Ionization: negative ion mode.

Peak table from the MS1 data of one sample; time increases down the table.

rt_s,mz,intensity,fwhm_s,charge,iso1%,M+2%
1111,716.653,7.1e0,2,-,-,-
1111,344.864,5.1e0,4,-,-,-
1112,117.938,8.1e0,12,-,-,-
1112,158.893,7.1e0,6,-,-,-
1112,512.753,6.1e0,4,-,-,-
1112,174.882,2.0e1,5,-,-,-
1112,176.857,8.1e0,4,-,-,-
1112,621.673,6.1e0,4,-,-,-
1113,217.864,3.1e1,4,-,-,-
1113,145.939,1.6e1,5,-,-,-
1113,134.990,1.2e1,3,-,-,-
1113,150.915,8.1e0,4,-,-,-
1113,263.870,3.1e1,6,-,-,-
1113,210.958,6.5e0,3,-,-,-
1113,629.700,6.1e0,5,-,-,-
1114,160.901,1.3e1,4,-,-,-
1115,136.914,1.0e1,3,-,-,-
1116,307.859,2.4e1,3,-,-,-
1116,453.782,1.6e1,5,-,-,-
1116,340.823,6.1e0,5,-,-,-
1116,162.896,1.4e1,2,-,-,-
1116,158.899,8.8e0,11,-,-,-
1116,529.718,6.1e0,3,-,-,-
1117,173.875,3.7e1,8,-,-,-
1117,218.874,2.2e1,8,-,-,-
1117,191.933,6.1e0,7,-,-,-
1118,152.900,2.3e1,11,-,-,-
1118,161.893,1.2e1,5,-,-,-
1119,164.901,1.1e1,6,-,-,-
1119,102.952,5.6e1,30,-,-,-
1120,206.981,2.2e1,7,-,-,-
1120,264.875,5.1e0,5,-,-,-
1120,105.938,9.1e0,5,-,-,-
1121,217.865,2.9e1,6,-,-,-
1121,116.930,1.3e1,6,-,-,-
1121,128.938,6.1e0,4,-,-,-
1121,541.690,6.1e0,5,-,-,-
1121,303.869,5.1e0,6,-,-,-
1122,118.994,1.2e1,3,-,-,-
1122,178.983,1.2e1,5,-,-,-
